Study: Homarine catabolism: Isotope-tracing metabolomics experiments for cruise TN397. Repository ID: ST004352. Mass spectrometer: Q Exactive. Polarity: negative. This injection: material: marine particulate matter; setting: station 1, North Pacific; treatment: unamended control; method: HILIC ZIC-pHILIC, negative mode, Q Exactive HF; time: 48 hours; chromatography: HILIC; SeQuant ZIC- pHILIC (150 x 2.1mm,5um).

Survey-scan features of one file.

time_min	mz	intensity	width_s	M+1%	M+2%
15.20	150.0664	2.0e5	12	-	-
15.20	147.0667	1.8e5	8	-	-
15.20	108.0192	1.7e5	4	-	-
15.20	121.0397	1.5e5	4	-	-
15.20	89.0133	1.5e5	5	-	-
15.20	189.0777	1.5e5	5	-	-
15.20	175.0618	1.5e5	8	-	-
15.20	162.0665	1.5e5	5	-	-
15.20	149.0460	1.3e5	5	-	-
15.20	144.0558	1.2e5	5	-	-
15.20	186.0779	1.2e5	5	-	-
15.20	177.0776	1.1e5	6	-	-
15.20	146.0352	1.0e5	5	-	-
15.20	161.0460	1.0e5	5	-	-
15.20	172.0621	1.0e5	4	-	-
15.20	146.0715	9.9e4	5	-	-
15.20	173.0826	9.8e4	14	-	-
15.20	116.0243	9.7e4	11	-	-
15.20	187.0619	8.7e4	5	-	-
15.20	160.0508	8.7e4	8	-	-
15.20	283.2643	8.1e4	57	-	-
15.20	140.0455	8.1e4	6	-	-
15.20	202.0729	7.9e4	8	-	-
15.20	173.0461	7.7e4	8	-	-
15.20	134.0714	7.5e4	12	-	-
15.20	135.0666	7.4e4	9	-	-
15.20	135.0554	7.4e4	9	-	-
15.20	216.0889	7.0e4	7	-	-
15.20	119.0604	6.9e4	7	-	-
15.20	103.9978	6.3e4	15	-	-
15.20	160.0621	4.5e4	8	-	-
15.20	190.0728	4.4e4	7	-	-
15.20	166.0615	4.3e4	10	-	-
15.20	215.0094	4.0e4	15	-	-
15.22	76.9868	1.8e5	5	-	-
15.23	256.8768	4.8e4	39	-	-
15.27	128.9670	1.2e5	18	-	-
15.28	336.8341	5.4e4	18	-	-
15.28	97.0099	3.8e4	7	-	-
15.33	166.0535	1.5e5	87	-	-
15.41	61.0430	4.3e4	8	-	-
15.41	165.0186	3.8e4	17	-	-
15.44	61.0010	3.4e5	7	-	-
15.47	61.0368	7.5e4	22	-	-
15.47	68.0242	4.6e4	10	-	-
15.55	210.9079	6.1e4	48	-	-
15.55	211.9120	5.4e4	9	-	-
15.55	61.9695	4.8e4	5	-	-
15.57	76.9902	3.2e5	55	-	-
15.60	98.9632	2.3e5	4	-	-
15.60	79.9562	1.1e5	7	-	-
15.60	113.0233	3.9e4	10	-	-
15.60	214.0777	3.9e4	9	-	-
15.62	61.9981	9.5e4	29	-	-
15.62	183.0670	5.5e4	27	-	-
15.62	151.0505	3.9e4	24	-	-
15.65	61.0271	8.4e4	41	-	-
15.66	203.0932	4.4e4	26	-	-
15.66	191.0570	4.2e4	11	-	-
15.66	228.0887	4.0e4	15	-	-
15.68	120.0556	3.3e5	18	-	-
15.68	122.0348	3.2e5	11	-	-
15.68	175.0242	8.7e4	12	-	-
15.68	61.0053	7.1e4	4	-	-
15.68	107.0369	5.1e4	30	-	-
15.68	252.9211	4.7e4	51	-	-
15.71	76.9868	2.6e5	5	-	-
15.71	142.0400	5.1e4	13	-	-
15.71	238.8699	5.0e4	32	-	-
15.73	194.9302	9.4e4	52	-	-
15.73	237.8709	4.8e4	30	-	-
15.74	240.8707	7.2e4	29	-	-
15.74	73.0157	6.1e4	22	-	-
15.74	234.8721	4.8e4	30	-	-
15.74	137.0458	4.6e4	18	-	-
15.77	122.0349	2.8e5	4	-	-
15.79	214.0798	7.7e4	34	-	-
15.79	103.0389	4.0e4	12	-	-
15.82	172.0066	4.2e4	14	-	-
15.85	210.0781	5.7e4	23	-	-
15.85	61.0368	5.5e4	7	-	-
15.85	188.0572	5.4e4	20	-	-
15.85	237.1242	5.2e4	51	-	-
15.85	158.0157	4.9e4	9	-	-
15.85	225.0890	4.7e4	35	-	-
15.85	80.0106	4.5e4	7	-	-
15.85	167.0569	4.0e4	6	-	-
15.89	99.9246	4.0e4	13	-	-
15.90	141.0005	7.6e4	23	-	-
15.90	68.0242	5.0e4	24	-	-
15.96	118.0400	3.4e5	9	-	-
15.96	61.0017	1.8e5	5	-	-
15.96	191.0931	4.7e4	12	-	-
15.96	61.0106	4.5e4	12	-	-
15.96	178.0615	4.2e4	22	-	-
16.00	119.0240	1.4e5	13	-	-
16.00	173.0461	1.1e5	8	-	-
16.00	198.0780	7.6e4	11	-	-
16.00	165.0774	6.5e4	24	-	-
16.00	201.0778	6.3e4	14	-	-
16.00	158.0715	5.3e4	8	-	-
16.00	164.0821	5.1e4	8	-	-
16.00	115.0290	4.8e4	9	-	-
16.00	146.0544	4.6e4	9	-	-
16.00	162.0777	3.9e4	10	-	-
16.00	94.9559	3.8e4	18	-	-
16.01	91.0294	4.0e5	8	-	-
16.01	214.0809	8.7e4	8	-	-
16.03	144.0558	1.1e5	12	-	-
16.03	150.0300	5.4e4	24	-	-
16.03	151.0616	5.1e4	9	-	-
16.03	211.9119	4.5e4	6	-	-
16.03	132.0193	4.1e4	27	-	-
16.03	158.0350	4.1e4	17	-	-
16.03	212.2355	3.8e4	6	-	-
16.04	122.0349	3.3e5	16	-	-
16.07	61.0269	8.5e4	25	-	-
16.07	148.0619	4.2e4	8	-	-
16.09	210.9079	4.3e4	17	-	-
16.09	174.0779	3.9e4	10	-	-
16.11	61.0048	5.0e4	5	-	-
16.11	96.0443	3.8e4	9	-	-
16.15	107.0490	3.8e4	12	-	-
16.17	171.1382	4.6e4	70	-	-
16.18	101.0596	1.9e5	51	-	-
16.18	97.9720	5.2e4	100	-	-
16.25	156.0558	6.0e4	17	-	-
16.25	115.0291	4.2e4	8	-	-
16.25	237.1242	4.1e4	13	-	-
16.25	149.9618	3.9e4	31	-	-
16.26	95.9790	1.6e5	107	-	-
16.26	103.0389	4.4e4	27	-	-
16.26	61.0430	4.1e4	12	-	-
16.31	214.0802	6.7e4	10	-	-
16.33	61.0174	3.4e5	6	-	-
16.34	61.0011	3.3e5	8	-	-
16.34	172.9572	4.2e4	41	-	-
16.37	122.0349	3.0e5	22	-	-
16.39	93.0194	4.1e4	23	-	-
16.39	200.0572	4.1e4	15	-	-
16.39	125.0710	3.9e4	8	-	-
16.40	107.0357	3.8e5	5	-	-
16.40	101.0596	1.6e5	21	-	-
16.42	79.0289	5.3e4	32	-	-
16.43	61.0004	4.0e5	9	-	-
16.43	177.0410	4.2e4	12	-	-
16.43	176.0569	3.8e4	10	-	-
16.48	134.9809	1.3e5	52	-	-
16.48	228.0696	5.4e4	21	-	-
16.48	94.9919	4.0e4	19	-	-
16.51	156.9422	5.4e4	141	-	-
16.51	115.0502	4.3e4	22	-	-
16.53	90.0086	3.6e5	14	-	-
16.53	214.0810	8.3e4	26	-	-
16.56	61.0042	7.2e4	27	-	-
16.56	61.0368	6.3e4	38	-	-
16.59	61.9695	4.9e4	7	-	-
16.59	182.0466	4.8e4	7	-	-
16.59	211.9120	4.5e4	25	-	-
16.61	107.0239	3.1e5	14	-	-
16.61	108.0192	3.0e5	15	-	-
16.61	61.0072	5.1e4	12	-	-
16.61	155.0354	4.8e4	41	-	-
16.61	165.0407	4.3e4	22	-	-
16.61	230.1046	4.3e4	16	-	-
16.62	94.9919	5.0e4	10	-	-
16.64	80.9156	4.2e5	6	-	-
16.64	78.9177	3.4e5	5	-	-
16.64	98.9547	2.6e5	6	-	-
16.64	136.8906	1.7e5	7	-	-
16.64	92.9587	1.1e5	55	-	-
16.64	135.8937	7.6e4	4	-	-
16.64	118.9409	4.4e4	7	-	-
16.65	107.0432	3.5e5	21	-	-
16.65	138.0663	2.0e5	8	-	-
16.65	94.0035	1.1e5	18	-	-
16.65	135.0666	9.0e4	21	-	-
16.65	158.0715	7.8e4	7	-	-
16.65	225.0890	7.3e4	149	-	-
16.65	188.0573	6.5e4	14	-	-
16.65	172.0509	4.1e4	20	-	-
16.67	148.0620	5.1e4	11	-	-
16.67	204.0886	4.9e4	19	-	-
16.67	169.0512	4.8e4	20	-	-
16.71	111.0552	3.1e5	37	-	-
16.71	134.9808	1.5e5	20	-	-
16.75	122.0712	4.3e4	25	-	-
16.75	99.0552	4.0e4	8	-	-
16.76	76.0028	1.7e5	21	-	-
16.76	214.0794	7.1e4	32	-	-
16.76	126.0298	5.5e4	34	-	-
16.76	121.0590	5.2e4	30	-	-
16.76	139.0615	4.1e4	7	-	-
16.78	205.0726	6.4e4	35	-	-
16.78	176.0570	5.8e4	16	-	-
16.78	66.0165	5.1e4	20	-	-
16.78	115.0502	4.1e4	19	-	-
16.78	147.0554	3.8e4	24	-	-
16.79	137.0540	4.9e4	48	-	-
16.79	103.0389	4.9e4	10	-	-
16.79	176.0458	4.8e4	43	-	-
16.81	164.0651	6.0e4	8	-	-
16.81	158.0351	5.7e4	68	-	-
16.81	80.0242	5.1e4	21	-	-
16.81	149.0540	4.1e4	29	-	-
16.82	107.0368	7.7e4	14	-	-
16.82	96.0443	4.8e4	33	-	-
16.84	148.0620	5.8e4	13	-	-
16.84	200.0573	4.9e4	19	-	-
16.84	99.9246	4.8e4	40	-	-
16.85	213.0735	8.5e4	10	-	-
16.85	92.0259	5.2e4	6	-	-
16.87	150.9586	4.2e4	10	-	-
16.88	167.0567	4.7e4	24	-	-
16.88	172.0702	3.8e4	7	-	-
16.90	228.0696	4.2e4	19	-	-
16.92	177.0410	4.5e4	50	-	-
16.92	119.0433	3.8e4	7	-	-
16.95	147.0555	4.4e4	13	-	-
16.96	92.0130	3.8e4	7	-	-
16.98	101.0596	2.1e5	35	-	-
16.98	114.0185	1.6e5	33	-	-
16.98	61.0269	1.1e5	59	-	-
16.98	137.0458	8.7e4	32	-	-
16.98	93.0275	6.1e4	28	-	-
16.98	196.0624	5.9e4	27	-	-
16.98	114.9329	5.7e4	19	-	-
16.98	159.0302	5.3e4	43	-	-
16.98	61.0430	5.1e4	11	-	-
16.98	230.1047	4.5e4	6	-	-
16.99	204.0885	5.0e4	13	-	-
17.01	194.9053	1.4e5	28	-	-
17.01	143.0353	6.4e4	56	-	-
17.01	118.0035	3.9e4	11	-	-
17.01	99.0076	3.9e4	13	-	-
17.02	107.0239	3.9e5	79	-	-
17.02	108.0192	3.4e5	27	-	-
17.02	138.0663	2.3e5	41	-	-
17.02	146.0714	1.7e5	84	-	-
17.02	137.0346	1.6e5	48	-	-
17.02	96.0079	1.4e5	39	-	-
17.02	134.0713	1.3e5	33	-	-
17.02	123.0302	5.3e4	27	-	-
17.02	88.9869	4.8e4	9	-	-
17.02	208.9495	4.2e4	17	-	-
17.04	117.9276	1.4e5	30	-	-
17.04	61.0368	8.4e4	11	-	-
17.04	85.0395	5.7e4	16	-	-
17.04	85.0031	5.4e4	32	-	-
17.04	152.9167	3.8e4	6	-	-
17.05	61.0274	7.4e4	9	-	-
17.07	243.0998	4.4e4	19	-	-
17.07	153.0296	3.9e4	12	-	-
17.09	68.0242	5.8e4	18	-	-
17.09	91.0389	5.2e4	19	-	-
17.09	165.0408	5.0e4	13	-	-
17.10	256.9465	4.5e4	9	-	-
17.12	61.0174	3.7e5	9	-	-
17.13	150.9585	5.4e4	43	-	-
17.13	208.9493	4.4e4	6	-	-
17.13	80.0242	3.9e4	8	-	-
17.15	165.0186	1.1e5	13	-	-
17.15	162.0300	5.0e4	34	-	-
17.18	126.0185	4.0e4	6	-	-
17.19	122.0348	4.6e5	6	-	-
17.19	90.0086	4.2e5	31	-	-
17.19	209.0087	2.6e5	12	-	-
17.19	121.0590	5.4e4	13	-	-
17.19	207.9527	4.3e4	7	-	-
17.19	125.0710	4.0e4	7	-	-
17.21	61.0017	3.4e5	6	-	-
17.21	123.0302	5.1e4	23	-	-
17.21	127.0138	4.4e4	7	-	-
17.22	144.0558	1.6e5	50	-	-
17.24	139.0616	4.1e4	8	-	-
17.24	112.0505	4.1e4	16	-	-
17.26	94.0399	7.9e4	12	-	-
17.26	61.0040	7.6e4	18	-	-
17.26	176.0571	5.2e4	19	-	-
17.26	199.1699	3.9e4	7	-	-
17.29	122.0712	5.3e4	49	-	-
17.29	123.0382	4.6e4	24	-	-
17.29	84.0443	4.4e4	6	-	-
17.29	141.0659	4.2e4	27	-	-
17.30	149.9618	4.6e4	44	-	-
17.32	101.0596	1.8e5	103	-	-
17.32	174.0665	1.0e5	13	-	-
17.32	168.0770	6.3e4	19	-	-
17.32	115.0057	6.2e4	29	-	-
17.32	256.9466	5.0e4	8	-	-
17.32	117.0910	4.2e4	10	-	-
17.35	215.0094	3.9e4	32	-	-
17.36	132.0386	6.0e4	16	-	-
17.36	230.1046	4.4e4	16	-	-
17.36	167.0567	4.2e4	15	-	-
17.38	117.9276	1.6e5	14	-	-
17.38	112.9361	9.9e4	18	-	-
17.38	99.9246	6.0e4	18	-	-
17.38	103.0389	4.2e4	26	-	-
17.39	119.0240	1.7e5	96	-	-
17.39	137.0345	1.4e5	6	-	-
17.39	120.0192	1.3e5	73	-	-
17.39	61.0359	1.1e5	23	-	-
17.39	99.0552	4.7e4	34	-	-
17.41	111.0189	2.0e5	67	-	-
17.41	136.8906	6.1e4	10	-	-
17.41	112.0029	5.4e4	31	-	-
17.41	155.0452	4.9e4	12	-	-
17.41	85.0031	4.8e4	23	-	-
17.41	155.0354	4.7e4	9	-	-
17.42	214.0813	8.9e4	13	-	-
17.42	114.9329	7.3e4	15	-	-
17.42	121.0590	4.1e4	6	-	-
17.44	194.9054	1.7e5	13	-	-
17.44	117.0910	4.0e4	11	-	-
17.46	86.0235	4.2e5	59	-	-
17.46	134.8936	1.7e5	16	-	-
17.46	61.0368	7.1e4	30	-	-
17.46	96.0192	6.5e4	13	-	-
17.46	80.0242	6.1e4	28	-	-
17.46	149.0346	5.9e4	47	-	-
17.46	176.0822	5.7e4	79	-	-
17.46	83.9929	5.4e4	49	-	-
17.46	211.0734	4.6e4	16	-	-
17.46	125.0710	4.2e4	23	-	-
17.47	108.0443	5.2e4	28	-	-
17.47	93.0195	5.1e4	17	-	-
17.50	232.0840	5.4e4	14	-	-
17.50	83.0320	4.6e4	18	-	-
17.52	76.9901	3.6e5	137	-	-
17.52	61.0269	8.9e4	18	-	-
17.52	117.0447	7.2e4	87	-	-
17.53	96.0556	1.8e5	64	-	-
17.53	97.0032	6.5e4	9	-	-
17.53	148.0619	5.5e4	47	-	-
17.53	84.0443	4.8e4	19	-	-
17.53	203.0568	3.9e4	8	-	-
17.53	119.0477	3.9e4	7	-	-
17.55	133.0397	1.7e5	63	-	-
17.55	191.0931	9.1e4	43	-	-
17.55	176.0458	5.8e4	32	-	-
17.58	61.0430	4.6e4	8	-	-
17.58	165.0407	4.4e4	39	-	-
17.58	147.0555	4.3e4	6	-	-
17.59	191.0568	8.7e4	63	-	-
17.59	176.0572	6.1e4	10	-	-
17.61	112.9361	1.4e5	12	-	-
17.61	137.0539	4.7e4	13	-	-
17.61	68.0242	4.3e4	11	-	-
17.63	171.1382	4.3e4	7	-	-
17.64	61.0270	1.1e5	37	-	-
17.64	98.9547	4.1e4	10	-	-
17.64	92.0130	3.9e4	27	-	-
17.64	124.0587	3.9e4	11	-	-
17.64	121.0590	3.8e4	7	-	-
17.67	61.0013	4.0e5	6	-	-
17.67	205.1593	4.8e4	26	-	-
17.67	103.0389	4.1e4	16	-	-
17.70	93.0276	6.8e4	24	-	-
17.70	82.9598	5.4e4	9	-	-
17.70	92.0259	4.2e4	7	-	-
17.72	100.0392	1.3e5	116	-	-
17.72	93.0195	5.7e4	4	-	-
17.72	85.0031	4.7e4	7	-	-
17.72	226.8940	4.5e4	22	-	-
17.72	155.0452	4.1e4	8	-	-
17.73	96.0192	5.6e4	30	-	-
17.75	134.9809	1.7e5	55	-	-
17.75	61.0048	7.2e4	8	-	-
17.75	177.0410	4.8e4	13	-	-
17.75	239.1053	4.1e4	12	-	-
17.77	229.0842	3.8e4	10	-	-
17.78	61.9981	1.1e5	15	-	-
17.78	169.0511	6.9e4	5	-	-
17.78	147.0554	5.6e4	6	-	-
17.78	243.0997	5.3e4	30	-	-
17.78	230.1046	4.9e4	19	-	-
17.78	199.0618	4.6e4	7	-	-
17.78	172.0508	4.4e4	28	-	-
17.80	93.0002	4.6e4	40	-	-
17.80	122.0713	3.9e4	10	-	-
17.83	176.0571	4.0e4	6	-	-
17.84	99.0076	5.2e4	45	-	-
17.84	167.0566	4.6e4	16	-	-
17.86	256.9464	5.2e4	52	-	-
17.86	180.0771	4.3e4	17	-	-
17.86	182.0564	3.8e4	9	-	-
17.89	214.0798	1.1e5	18	-	-
17.91	124.0586	4.3e4	32	-	-
17.94	99.0552	4.9e4	22	-	-
17.95	149.9618	6.2e4	15	-	-
17.95	149.0822	4.4e4	8	-	-
17.95	108.0443	4.1e4	7	-	-
17.97	61.0014	2.5e5	7	-	-
17.98	107.0368	9.1e4	21	-	-
17.98	210.0781	6.8e4	56	-	-
17.98	177.0410	5.4e4	28	-	-
17.98	170.0464	4.5e4	14	-	-
18.00	158.0463	8.8e4	14	-	-
18.00	164.0651	5.0e4	13	-	-
